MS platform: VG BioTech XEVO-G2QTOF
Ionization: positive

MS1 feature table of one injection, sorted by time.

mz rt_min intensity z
545.138 4.32 3.2e2 -
363.069 4.32 8.9e2 -
331.120 4.32 7.9e2 -
514.104 4.32 5.5e2 -
735.077 4.33 7.2e2 -
649.121 4.33 5.0e2 -
391.070 4.33 4.7e2 -
397.005 4.33 3.7e2 -
384.115 4.33 4.0e2 -
225.080 4.33 4.4e2 -
545.127 4.34 4.3e2 -
1181.308 4.34 7.9e2 -
335.161 4.34 3.4e2 -
169.977 4.34 5.5e2 -
435.022 4.34 4.8e2 -
209.155 4.34 4.0e2 -
339.075 4.35 7.0e2 -
287.055 4.35 7.8e2 -
341.140 4.35 4.4e2 -
339.067 4.35 7.4e2 -
649.134 4.35 4.3e2 -
177.054 4.35 3.2e2 -
331.124 4.35 5.6e2 -
176.049 4.35 3.6e2 -
341.134 4.36 4.3e2 -
111.021 4.36 4.1e2 -
175.076 4.36 3.7e2 -
182.985 4.36 4.1e2 -
331.118 4.36 5.9e2 -
355.118 4.36 5.2e2 -
325.105 4.37 4.5e2 -
110.020 4.37 4.5e2 -
325.111 4.37 3.5e2 -
513.105 4.37 7.3e2 -
154.991 4.37 5.5e2 -
119.050 4.37 3.6e2 -
517.133 4.38 5.8e2 -
339.070 4.38 5.7e2 -
179.038 4.38 3.3e2 -
401.160 4.38 4.3e2 1
205.088 4.38 3.1e2 -
331.123 4.38 5.1e2 -
513.095 4.38 4.3e2 -
111.023 4.38 3.2e2 -
180.031 4.38 3.4e2 -
355.115 4.39 9.3e2 -
175.043 4.39 4.2e2 -
110.020 4.39 3.7e2 -
119.053 4.39 5.5e2 -
648.120 4.39 6.4e2 -
208.068 4.39 4.4e2 -
648.144 4.39 3.6e2 -
383.117 4.40 4.5e2 -
171.990 4.40 3.3e2 -
182.985 4.41 4.6e2 -
331.125 4.41 7.4e2 -
128.951 4.41 4.5e2 -
1181.306 4.41 3.4e2 -
339.077 4.41 3.3e2 -
184.145 4.41 3.3e2 -
109.101 4.41 3.2e2 -
154.991 4.42 3.7e2 -
169.973 4.42 4.4e2 -
191.034 4.42 3.4e2 -
517.127 4.43 3.8e2 -
231.051 4.43 3.7e2 -
335.061 4.44 8.8e2 -
169.979 4.44 5.5e2 -
154.990 4.44 4.6e2 -
648.127 4.44 7.0e2 -
209.151 4.44 4.7e2 -
383.107 4.44 3.2e2 -
133.101 4.45 7.3e2 -
182.988 4.45 3.6e2 -
325.114 4.45 3.6e2 -
559.207 4.45 3.2e2 -
164.070 4.45 6.3e2 -
317.055 4.45 5.8e2 1
209.156 4.46 6.2e2 -
204.114 4.46 4.0e2 -
231.048 4.46 3.8e2 -
513.105 4.46 3.5e2 -
154.994 4.46 4.1e2 -
110.020 4.46 3.7e2 -
221.117 4.46 3.2e2 -
335.164 4.46 3.2e2 -
335.159 4.47 4.9e2 -
340.076 4.48 3.4e2 -
648.130 4.48 4.5e2 -
128.955 4.48 3.6e2 -
748.327 4.49 3.7e2 -
186.956 4.49 8.9e2 -
383.108 4.49 3.3e2 -
517.138 4.49 4.6e2 -
231.051 4.50 3.5e2 -
127.038 4.50 4.7e2 -
111.021 4.50 5.6e2 -
191.140 4.50 4.2e2 -
383.118 4.50 3.4e2 -
110.020 4.50 4.2e2 -
747.334 4.51 7.3e2 -
747.305 4.51 3.5e2 -
648.132 4.51 4.4e2 -
513.108 4.51 3.7e2 -
128.950 4.51 5.0e2 -
747.323 4.52 8.4e2 -
747.318 4.52 5.7e2 -
240.150 4.55 4.5e2 -
207.138 4.55 3.5e2 -
154.990 4.55 5.1e2 -
186.957 4.55 6.5e2 -
105.034 4.56 5.7e2 -
223.061 4.57 4.1e2 -
351.069 4.57 9.4e2 -
648.130 4.57 4.5e2 -
182.986 4.57 3.9e2 -
223.065 4.58 3.8e2 -
346.115 4.58 6.6e2 -
225.078 4.58 7.4e2 -
193.049 4.58 4.8e2 -
176.112 4.58 5.9e2 -
147.043 4.58 4.5e2 -
346.119 4.58 6.6e2 -
487.137 4.58 4.6e2 -
279.093 4.58 4.0e2 -
112.019 4.58 3.8e2 -
223.055 4.59 3.5e2 -
317.055 4.59 3.1e2 -
197.117 4.59 4.8e2 -
487.116 4.59 4.7e2 -
186.954 4.59 6.4e2 -
127.039 4.59 5.3e2 -
700.274 4.59 5.1e2 1
335.068 4.60 3.3e2 -
133.102 4.60 7.3e2 1
317.050 4.60 3.1e2 -
781.328 4.60 3.8e2 -
182.986 4.60 3.7e2 -
130.969 4.61 5.8e2 -
209.154 4.61 5.9e2 1
335.060 4.61 3.6e2 -
335.054 4.61 3.3e2 -
137.098 4.61 3.2e2 -
197.121 4.62 3.2e2 -
231.049 4.62 4.9e2 -
388.155 4.62 3.3e2 -
110.020 4.63 3.9e2 -
231.055 4.63 3.5e2 -
647.121 4.64 7.0e2 -
133.103 4.64 5.8e2 -
130.966 4.64 5.4e2 -
161.098 4.64 4.9e2 -
557.170 4.65 5.1e2 -
369.108 4.65 3.5e2 -
502.170 4.65 4.0e2 -
648.135 4.65 4.0e2 -
133.100 4.65 3.7e2 -
189.093 4.65 3.6e2 -
161.095 4.65 4.1e2 -
355.119 4.65 3.6e2 -
1203.409 4.65 3.9e2 -
647.132 4.66 5.4e2 -
369.127 4.66 4.2e2 -
351.107 4.66 8.9e2 -
186.957 4.66 7.7e2 -
1202.385 4.66 5.6e2 -
369.117 4.66 4.4e2 -
208.069 4.66 8.8e2 -
593.183 4.66 7.1e2 -
128.951 4.66 4.8e2 -
175.041 4.66 3.5e2 -
1202.414 4.67 4.4e2 -
225.075 4.67 3.1e2 -
578.183 4.67 4.0e2 -
208.065 4.67 5.6e2 -
351.108 4.68 6.2e2 -
559.145 4.68 3.9e2 -
466.112 4.68 7.6e2 -
1203.388 4.68 3.1e2 -
467.098 4.68 6.6e2 -
1223.332 4.68 3.3e2 -
154.990 4.68 4.7e2 -
192.070 4.71 3.8e2 -
207.142 4.71 3.8e2 -
647.128 4.71 5.5e2 -
592.177 4.72 4.9e2 -
576.185 4.73 5.9e2 -
205.124 4.74 4.2e2 -
647.113 4.74 3.4e2 -
205.120 4.74 3.2e2 -
110.018 4.75 4.4e2 -
165.054 4.75 4.9e2 -
169.978 4.75 6.0e2 1
182.083 4.75 5.5e2 -
137.059 4.75 3.8e2 -
576.163 4.75 4.3e2 -
225.072 4.75 7.8e2 -
287.057 4.75 5.2e2 -
367.044 4.75 4.8e2 -
576.175 4.76 5.5e2 -
199.988 4.77 3.3e2 -
367.039 4.77 4.0e2 -
111.020 4.77 4.5e2 -
164.072 4.77 4.0e2 -
159.065 4.77 7.2e2 -
576.178 4.78 5.1e2 -
182.987 4.78 3.6e2 -
601.259 4.78 4.2e2 -
576.167 4.79 3.2e2 1
449.109 4.80 4.4e2 -
575.168 4.80 8.4e2 -
128.953 4.82 4.8e2 -
110.021 4.82 5.0e2 -
647.137 4.83 3.3e2 -
182.984 4.83 3.4e2 -
191.142 4.84 5.8e2 -
147.046 4.84 3.6e2 -
191.144 4.84 5.2e2 -
133.102 4.85 4.5e2 -
182.986 4.85 4.0e2 -
169.978 4.86 7.1e2 -
191.147 4.86 3.2e2 -
576.189 4.87 4.1e2 -
112.018 4.87 3.4e2 -
156.990 4.87 3.2e2 -
128.951 4.88 4.2e2 -
154.991 4.89 4.6e2 -
209.157 4.89 4.0e2 -
110.019 4.90 4.0e2 -
127.039 4.90 3.7e2 -
649.287 4.91 4.0e2 -
203.134 4.91 4.0e2 -
317.054 4.91 5.3e2 -
809.322 4.91 3.7e2 -
335.057 4.91 3.4e2 -
154.989 4.91 5.0e2 -
526.219 4.91 5.5e2 -
794.331 4.92 9.4e2 1
209.156 4.92 4.7e2 -
227.159 4.92 3.6e2 -
592.179 4.92 3.5e2 -
335.063 4.92 7.1e2 -
138.128 4.92 6.2e2 -
747.320 4.93 3.8e2 -
370.121 4.93 9.0e2 -
209.154 4.93 8.4e2 1
810.338 4.93 4.1e2 -
351.115 4.93 7.5e2 -
191.143 4.93 7.4e2 -
227.153 4.93 4.6e2 -
809.312 4.93 4.4e2 -
171.994 4.93 3.2e2 -
809.327 4.94 5.4e2 -
747.334 4.94 3.7e2 -
128.952 4.94 3.3e2 -
184.100 4.94 4.0e2 -
457.203 4.94 3.3e2 -
576.176 4.94 3.5e2 -
204.124 4.94 3.2e2 -
207.140 4.94 3.2e2 -
793.312 4.95 4.3e2 -
186.958 4.95 8.0e2 -
351.111 4.95 3.6e2 -
317.051 4.95 4.0e2 -
182.985 4.96 4.8e2 -
647.131 4.96 3.8e2 -
128.949 4.97 4.3e2 -
335.066 4.97 3.7e2 -
186.953 4.97 4.0e2 -
110.020 4.99 6.7e2 -
128.951 4.99 4.5e2 -
169.983 5.00 5.3e2 -
575.179 5.01 6.6e2 -
111.021 5.01 5.8e2 -
133.101 5.01 5.2e2 -
457.209 5.01 3.2e2 -
439.194 5.02 4.6e2 -
110.020 5.03 5.3e2 -
174.054 5.03 6.8e2 -
231.051 5.03 3.2e2 -
182.986 5.04 5.4e2 -
182.989 5.04 4.1e2 -
317.053 5.05 3.6e2 -
169.977 5.05 6.6e2 -
154.994 5.05 3.5e2 -
207.138 5.05 4.0e2 -
335.057 5.05 3.3e2 -
737.315 5.06 4.1e2 -
169.981 5.06 4.5e2 -
573.277 5.07 3.4e2 -
737.305 5.07 8.0e2 -
225.150 5.07 3.4e2 -
734.287 5.07 3.2e2 1
128.054 5.08 4.4e2 -
193.048 5.08 5.3e2 -
154.990 5.08 4.4e2 -
735.299 5.08 4.4e2 -
575.276 5.08 3.7e2 -
182.984 5.08 4.3e2 -
737.295 5.09 4.7e2 -
193.052 5.09 5.3e2 -
317.051 5.09 3.9e2 -
186.957 5.09 8.5e2 -
635.271 5.09 7.5e2 -
544.261 5.09 5.3e2 -
207.073 5.09 5.1e2 -
591.278 5.09 3.8e2 -
706.293 5.09 3.4e2 -
620.280 5.09 9.1e2 -
575.285 5.09 5.7e2 1
512.193 5.09 3.3e2 -
617.264 5.10 3.2e2 -
601.258 5.10 5.0e2 -
231.051 5.10 3.1e2 -
154.992 5.10 4.6e2 -
495.085 5.10 3.5e2 -
317.053 5.11 4.5e2 -
130.968 5.11 5.1e2 -
809.334 5.11 4.2e2 -
335.064 5.11 3.8e2 -
635.279 5.12 4.1e2 -
807.340 5.12 9.1e2 -
171.149 5.12 6.1e2 -
601.268 5.12 3.9e2 -
512.210 5.12 4.6e2 -
171.155 5.12 3.9e2 -
127.039 5.12 3.4e2 -
369.114 5.13 3.5e2 -
169.977 5.13 6.7e2 -
182.986 5.13 5.6e2 -
128.952 5.13 5.5e2 -
575.178 5.14 8.1e2 -
171.150 5.14 5.6e2 -
182.986 5.14 5.2e2 -
807.372 5.14 4.3e2 -
488.125 5.14 4.1e2 1
279.095 5.15 3.3e2 -
154.990 5.15 5.0e2 -
169.979 5.15 8.5e2 -
130.966 5.15 8.2e2 -
488.134 5.15 5.2e2 -
470.125 5.15 4.2e2 -
110.021 5.16 4.5e2 -
575.182 5.16 4.6e2 1
112.018 5.16 3.3e2 -
171.992 5.17 3.5e2 -
355.115 5.17 6.2e2 -
191.141 5.17 3.3e2 -
205.123 5.18 3.7e2 -
127.040 5.18 3.3e2 -
128.950 5.19 5.2e2 -
152.016 5.19 5.0e2 -
231.051 5.19 3.8e2 -
128.953 5.20 4.1e2 -
305.087 5.22 3.6e2 -
182.987 5.23 4.5e2 -
130.064 5.23 3.7e2 -
335.106 5.23 4.5e2 -
535.187 5.24 5.7e2 -
209.154 5.25 3.7e2 -
154.989 5.25 3.2e2 -
154.992 5.25 5.4e2 -
576.182 5.25 5.9e2 -
535.177 5.26 3.4e2 -
336.104 5.26 4.3e2 -
171.992 5.28 3.6e2 -
517.170 5.28 4.4e2 -
576.177 5.28 9.1e2 1
182.987 5.28 5.0e2 -
111.020 5.28 5.4e2 -
823.338 5.28 3.2e2 -
433.111 5.29 9.3e2 1
110.021 5.29 5.5e2 -
287.055 5.30 6.5e2 -
186.955 5.30 8.5e2 -
191.143 5.30 3.6e2 -
130.966 5.31 5.8e2 -
154.993 5.31 3.7e2 -
154.990 5.32 5.5e2 -
576.169 5.32 3.5e2 -
111.022 5.32 4.9e2 -
236.114 5.33 4.0e2 -
576.191 5.34 3.4e2 -
207.066 5.34 9.0e2 -
171.993 5.34 3.5e2 -
576.169 5.34 3.4e2 1
154.990 5.34 4.2e2 -
576.179 5.35 7.0e2 -
112.017 5.35 3.4e2 -
186.957 5.36 8.0e2 -
182.985 5.36 4.7e2 -
130.970 5.36 3.2e2 -
543.211 5.37 6.3e2 -
182.988 5.37 4.2e2 -
576.173 5.37 6.0e2 -
191.144 5.38 6.2e2 -
576.179 5.39 3.3e2 -
179.104 5.40 3.8e2 -
209.154 5.40 8.0e2 -
110.020 5.41 4.7e2 -
